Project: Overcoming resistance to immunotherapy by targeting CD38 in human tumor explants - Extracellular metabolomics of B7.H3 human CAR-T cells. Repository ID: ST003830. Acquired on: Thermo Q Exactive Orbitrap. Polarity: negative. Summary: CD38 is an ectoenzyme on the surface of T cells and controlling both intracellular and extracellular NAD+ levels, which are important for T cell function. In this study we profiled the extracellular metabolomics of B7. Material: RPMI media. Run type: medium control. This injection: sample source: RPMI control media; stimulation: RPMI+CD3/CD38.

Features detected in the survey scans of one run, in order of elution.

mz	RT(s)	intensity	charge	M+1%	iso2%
230.067	471	4.7e5	-	-	-
184.062	471	4.5e5	-	-	-
196.061	471	4.3e5	-	-	-
127.051	471	4.3e5	-	-	-
218.067	471	4.3e5	-	-	-
153.030	471	4.2e5	-	-	-
149.035	471	4.1e5	-	-	-
113.035	471	3.6e5	-	-	-
185.083	471	3.5e5	-	-	-
217.083	471	3.4e5	-	-	-
154.062	471	3.4e5	-	-	-
222.098	471	3.3e5	-	-	-
88.988	471	3.2e5	-	-	-
138.019	471	3.1e5	-	-	-
212.057	471	3.0e5	-	-	-
215.056	471	3.0e5	-	-	-
219.051	471	2.8e5	-	-	-
308.098	472	2.0e6	-	-	-
127.003	472	1.6e6	-	-	-
371.045	472	5.8e5	-	-	-
261.109	472	5.6e5	-	-	-
572.078	472	4.5e5	-	-	-
402.085	472	4.0e5	-	-	-
330.046	472	3.9e5	-	-	-
394.098	472	3.3e5	-	-	-
216.051	472	3.1e5	-	-	-
396.046	472	2.9e5	-	-	-
333.091	473	2.8e6	1	19	-
233.030	473	2.2e6	1	10	-
448.114	473	1.7e6	-	-	-
131.018	473	7.6e5	-	-	-
148.043	473	7.4e5	-	-	-
227.078	473	7.2e5	-	-	-
235.045	473	5.6e5	-	-	-
397.116	473	5.3e5	-	-	-
335.078	473	3.6e5	-	-	-
360.130	473	3.6e5	-	-	-
530.167	473	2.8e5	-	-	-
187.024	474	1.9e6	1	11	-
170.997	474	1.7e6	-	-	-
397.042	474	6.9e5	-	-	-
573.075	474	6.9e5	-	-	-
122.975	474	3.9e5	-	-	-
421.079	475	2.0e6	1	16	-
439.090	475	1.4e6	1	22	-
481.117	475	1.1e6	-	-	-
307.084	475	9.3e5	-	-	-
571.075	475	7.4e5	-	-	-
480.120	475	6.0e5	-	-	-
548.059	475	4.5e5	-	-	-
420.082	475	4.4e5	-	-	-
322.077	475	4.1e5	-	-	-
119.035	477	2.7e6	-	-	-
151.996	477	1.5e6	-	-	-
317.051	477	8.9e5	1	16	-
154.947	477	7.3e5	-	-	-
234.061	477	5.7e5	-	-	-
288.053	477	5.7e5	-	-	-
277.037	477	5.7e5	-	-	-
242.051	477	5.6e5	-	-	-
465.105	477	5.5e5	-	-	-
115.020	477	5.0e5	-	-	-
206.030	477	4.5e5	-	-	-
163.113	477	4.2e5	-	-	-
657.151	477	3.9e5	-	-	-
365.090	477	3.7e5	-	-	-
204.056	477	3.5e5	-	-	-
444.085	477	3.1e5	-	-	-
306.100	477	3.0e5	-	-	-
468.104	478	2.2e6	-	-	-
471.078	478	2.1e6	1	17	-
282.033	478	2.0e6	-	-	-
378.072	478	1.9e6	-	-	-
349.058	478	1.2e6	-	-	-
231.062	478	7.8e5	-	-	-
382.062	478	6.6e5	1	28	-
192.039	478	6.4e5	-	-	-
187.041	478	6.4e5	-	-	-
336.098	478	6.0e5	-	-	-
395.100	478	5.5e5	-	-	-
219.175	478	5.1e5	-	-	-
320.079	478	4.6e5	-	-	-
327.038	478	4.5e5	-	-	-
453.105	478	3.4e5	-	-	-
276.077	478	2.8e5	-	-	-
200.986	478	2.7e5	-	-	-
403.060	479	2.5e6	-	-	-
394.079	479	1.9e6	1	17	26
377.088	479	1.8e6	-	-	-
337.094	479	1.7e6	1	12	-
445.082	479	1.2e6	1	21	-
364.069	479	1.0e6	1	40	-
393.083	479	9.5e5	-	-	-
350.089	479	9.2e5	1	16	-
422.111	479	5.1e5	-	-	-
91.778	479	4.6e5	-	-	-
209.030	479	3.9e5	-	-	-
290.051	479	3.6e5	-	-	-
305.000	479	3.6e5	-	-	-
423.095	479	2.9e5	-	-	-
215.032	480	2.2e6	-	-	-
277.073	480	1.4e6	-	-	-
162.040	480	1.2e6	-	-	-
153.017	480	1.1e6	-	-	-
547.168	480	9.5e5	-	-	-
217.029	480	7.8e5	-	-	-
553.160	480	6.1e5	-	-	-
114.027	480	6.1e5	-	-	-
115.020	480	5.3e5	-	-	-
377.072	480	4.4e5	-	-	-
419.034	480	2.9e5	-	-	-
165.040	481	1.1e6	-	-	-
95.014	481	5.2e5	-	-	-
366.133	481	4.9e5	-	-	-
284.032	481	4.0e5	-	-	-
371.083	481	4.0e5	-	-	-
366.085	481	3.9e5	-	-	-
205.035	481	3.9e5	-	-	-
580.258	481	3.8e5	-	-	-
393.102	481	3.5e5	-	-	-
409.079	481	3.1e5	-	-	-
403.116	481	3.0e5	-	-	-
127.040	481	2.9e5	-	-	-
85.029	482	1.9e6	-	-	-
149.045	482	1.6e6	-	-	-
367.081	482	1.3e6	-	-	-
83.014	482	7.9e5	-	-	-
97.029	482	6.4e5	-	-	-
126.998	482	4.8e5	-	-	-
359.119	482	4.0e5	-	-	-
285.025	482	3.9e5	-	-	-
72.993	482	3.5e5	-	-	-
435.095	482	3.1e5	-	-	-
348.074	483	2.5e6	-	-	-
367.069	483	2.2e6	1	15	-
492.103	483	1.8e6	-	-	-
397.079	483	1.5e6	-	-	-
293.051	483	1.5e6	-	-	-
205.052	483	1.2e6	-	-	-
470.082	483	9.8e5	-	-	-
463.092	483	7.6e5	-	-	-
366.073	483	7.3e5	-	-	-
616.087	483	6.8e5	1	24	-
406.079	483	6.6e5	-	-	-
481.100	483	6.5e5	-	-	-
351.109	483	6.3e5	-	-	-
580.130	483	5.5e5	-	-	-
358.046	483	5.4e5	-	-	-
277.085	483	5.2e5	-	-	-
284.039	483	4.7e5	-	-	-
404.063	483	4.4e5	-	-	-
548.171	483	3.9e5	-	-	-
352.093	483	3.8e5	-	-	-
200.104	483	3.5e5	-	-	-
348.062	483	3.4e5	-	-	-
546.171	483	3.4e5	-	-	-
659.129	483	3.3e5	-	-	-
437.110	483	3.3e5	-	-	-
360.046	483	3.3e5	-	-	-
566.134	483	3.1e5	-	-	-
391.068	483	2.9e5	-	-	-
451.110	483	2.7e5	-	-	-
131.035	485	2.3e6	-	-	-
347.078	485	7.3e5	-	-	-
110.024	485	4.2e5	-	-	-
434.110	485	4.1e5	-	-	-
447.095	485	3.7e5	-	-	-
278.981	485	3.6e5	-	-	-
478.100	485	3.2e5	-	-	-
375.091	485	2.7e5	-	-	-
352.105	486	2.5e6	1	13	-
511.110	486	9.8e5	1	27	-
96.977	486	8.0e5	-	-	-
511.128	486	7.3e5	-	-	-
411.094	486	7.2e5	-	-	-
123.056	486	6.9e5	-	-	-
349.094	486	5.9e5	-	-	-
510.129	486	5.8e5	-	-	-
164.056	486	5.5e5	-	-	-
321.063	486	3.8e5	-	-	-
499.141	486	3.7e5	-	-	-
80.965	486	3.2e5	-	-	-
272.088	487	1.9e6	-	-	-
359.042	487	1.8e6	-	-	-
125.024	487	1.8e6	-	-	-
262.056	487	1.5e6	-	-	-
131.018	487	1.0e6	-	-	-
153.067	487	9.3e5	-	-	-
351.057	487	8.2e5	-	-	-
255.062	487	7.9e5	-	-	-
103.999	487	7.4e5	-	-	-
127.999	487	6.4e5	-	-	-
291.035	487	4.9e5	-	-	-
146.082	487	4.4e5	-	-	-
189.004	487	4.3e5	-	-	-
99.045	487	3.6e5	-	-	-
102.028	487	3.5e5	-	-	-
273.025	487	3.2e5	-	-	-
362.062	487	3.2e5	-	-	-
148.991	487	3.1e5	-	-	-
